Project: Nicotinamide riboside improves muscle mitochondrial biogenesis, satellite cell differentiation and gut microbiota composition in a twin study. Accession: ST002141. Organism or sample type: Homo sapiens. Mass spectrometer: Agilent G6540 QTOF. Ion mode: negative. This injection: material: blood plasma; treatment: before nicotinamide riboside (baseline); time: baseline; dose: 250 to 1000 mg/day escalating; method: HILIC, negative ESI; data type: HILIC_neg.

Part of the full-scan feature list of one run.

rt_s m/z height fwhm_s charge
6 368.986 1.9e3 4 -
9 416.995 1.7e3 18 -
13 286.990 1.7e3 13 -
15 226.991 1.9e3 14 -
17 226.994 1.7e3 16 -
18 368.988 1.8e3 7 -
20 516.991 1.7e3 5 -
21 502.991 1.8e3 12 -
24 1397.272 1.7e3 2 -
24 1533.316 1.5e4 3 1
24 1597.329 1.3e4 3 1
24 1575.331 1.9e3 2 -
24 1511.319 1.7e3 2 -
25 957.205 1.1e5 3 1
25 1021.218 8.8e4 3 1
25 1085.230 7.1e4 3 1
25 1149.242 5.7e4 2 1
25 1213.254 4.2e4 2 1
25 1277.267 3.6e4 2 1
25 1341.279 2.8e4 2 1
25 1405.292 2.2e4 2 1
25 1469.305 1.8e4 2 1
25 985.231 5.3e3 2 -
25 1191.256 4.7e3 2 -
25 1083.211 4.3e3 2 -
25 1319.278 3.0e3 3 -
25 1211.238 2.7e3 3 -
25 1447.304 2.6e3 2 -
25 1383.291 2.5e3 2 -
26 701.155 2.2e5 2 1
26 765.168 2.0e5 2 1
26 637.143 1.8e5 2 1
26 829.180 1.6e5 2 1
26 893.193 1.3e5 2 1
26 573.129 8.4e4 2 1
26 679.154 1.7e4 2 1
26 807.179 1.6e4 2 -
26 615.140 1.5e4 2 -
26 509.117 1.5e4 2 -
26 871.192 1.2e4 2 -
26 935.204 9.9e3 2 -
26 729.184 8.7e3 4 -
26 999.218 8.6e3 2 -
26 793.195 8.1e3 2 -
26 763.152 7.3e3 2 -
26 827.162 6.6e3 2 -
26 857.206 6.6e3 2 -
26 891.177 6.3e3 2 -
26 1063.229 6.3e3 2 -
26 921.220 5.9e3 2 -
26 699.138 5.8e3 2 -
26 1127.241 5.4e3 2 -
26 955.187 5.4e3 2 -
26 1019.201 4.7e3 2 -
26 478.992 1.8e3 5 -
26 551.127 9.5e3 2 -
26 558.996 2.0e3 15 -
26 396.992 1.8e3 4 -
26 638.998 1.8e3 29 -
26 292.988 1.7e3 24 -
27 583.256 1.8e5 2 1
27 595.492 3.1e4 2 -
27 593.478 2.6e4 2 -
27 482.999 2.2e3 7 -
27 402.992 2.2e3 13 -
27 372.999 2.2e3 16 -
27 254.989 2.2e3 7 -
27 582.998 2.2e3 11 -
27 380.995 2.2e3 9 -
27 480.999 2.1e3 20 -
27 404.995 2.1e3 38 -
27 230.989 1.9e3 12 -
27 348.999 1.7e3 6 -
27 714.999 1.6e3 23 -
27 769.005 1.6e3 9 -
28 276.993 4.5e3 6 -
28 226.993 3.2e3 5 -
28 259.000 2.7e3 7 -
28 490.995 2.7e3 15 -
28 499.000 2.6e3 4 -
28 291.000 2.4e3 15 -
28 366.997 2.4e3 6 -
28 597.001 2.4e3 33 -
28 494.993 2.4e3 6 -
28 284.996 2.4e3 6 -
28 354.993 2.4e3 17 -
28 540.995 2.3e3 10 -
28 576.998 2.2e3 13 -
28 430.996 2.2e3 10 -
28 522.998 2.2e3 26 -
28 448.998 2.1e3 6 -
28 661.002 2.1e3 19 -
28 526.999 2.1e3 20 -
28 588.996 2.1e3 21 -
28 436.996 2.1e3 41 -
28 286.993 2.0e3 7 -
28 420.996 1.9e3 35 -
28 510.999 1.9e3 16 -
28 316.996 1.9e3 21 -
28 493.001 1.9e3 10 -
28 681.000 1.8e3 21 -
28 460.999 1.8e3 12 -
28 274.995 1.8e3 7 -
28 304.993 1.8e3 18 -
28 608.998 1.8e3 18 -
28 687.002 1.7e3 35 -
28 707.004 1.7e3 27 -
28 364.998 1.7e3 6 -
28 721.001 1.7e3 26 -
28 288.997 1.6e3 7 -
28 735.000 1.6e3 30 -
28 699.002 1.6e3 37 -
28 203.001 4.6e3 4 -
28 244.988 3.7e3 12 -
28 268.988 3.0e3 23 -
28 368.993 3.0e3 14 -
28 302.991 2.9e3 7 -
28 217.017 2.8e3 2 -
28 416.997 2.7e3 9 -
28 426.992 2.3e3 7 -
28 423.002 2.3e3 9 -
28 180.990 2.3e3 6 -
28 332.998 2.2e3 12 -
28 242.992 2.2e3 6 -
28 262.993 2.2e3 8 -
28 611.003 2.2e3 16 -
28 502.996 2.1e3 44 -
28 484.996 2.0e3 53 -
28 496.997 2.0e3 25 -
28 338.997 2.0e3 13 -
28 360.992 2.0e3 4 -
28 424.993 2.0e3 10 -
28 414.996 1.9e3 7 -
28 362.994 1.9e3 20 -
28 428.995 1.9e3 28 -
28 607.000 1.9e3 26 -
28 663.003 1.9e3 37 -
28 600.998 1.9e3 28 -
28 669.001 1.8e3 18 -
28 683.001 1.8e3 30 -
28 647.002 1.8e3 52 -
28 625.000 1.8e3 29 -
28 665.001 1.8e3 21 -
28 320.997 1.7e3 11 -
28 827.007 1.7e3 23 -
28 672.998 1.6e3 25 -
29 293.176 1.6e4 2 1
29 394.987 2.7e3 12 -
29 306.997 2.5e3 10 -
29 466.996 2.5e3 10 -
29 452.996 2.3e3 34 -
29 528.999 2.1e3 26 -
29 550.997 2.1e3 61 -
29 723.001 1.9e3 25 -
29 296.996 1.9e3 12 -
29 392.993 1.9e3 6 -
29 670.998 1.9e3 17 -
29 565.000 1.9e3 23 -
29 629.001 1.8e3 26 -
29 462.996 1.8e3 34 -
29 378.993 1.8e3 20 -
29 679.005 1.8e3 10 -
29 637.001 1.7e3 50 -
29 330.992 1.7e3 18 -
29 412.997 1.7e3 4 -
29 618.999 2.3e3 21 -
29 613.000 2.1e3 26 -
29 534.994 2.0e3 10 -
29 711.003 1.8e3 33 -
29 561.001 1.7e3 19 -
30 213.023 8.2e3 2 -
30 400.994 2.3e3 18 -
31 199.007 7.0e3 2 -
31 634.999 1.7e3 22 -
31 280.990 1.6e3 5 -
31 188.987 2.3e4 2 -
32 187.007 1.5e5 2 1
32 419.059 6.5e3 2 -
32 107.050 4.5e3 2 -
32 396.999 2.6e3 9 -
32 420.072 1.8e3 2 -
33 172.992 1.4e4 2 -
34 367.159 5.0e4 3 1
34 735.323 1.8e4 2 -
34 57.975 2.1e3 2 -
35 287.836 3.3e3 2 -
35 978.981 3.1e3 2 -
35 229.861 2.7e3 3 -
35 338.990 1.7e3 4 -
36 397.205 1.4e4 2 -
37 212.002 3.1e4 2 -
37 188.003 3.9e3 2 -
37 446.995 2.7e3 3 -
38 178.881 7.2e3 7 -
38 180.878 4.5e3 7 -
38 314.990 1.9e3 14 -
39 391.176 3.1e3 2 -
39 398.998 1.7e3 19 -
39 665.000 1.7e3 52 -
39 514.996 1.6e3 18 -
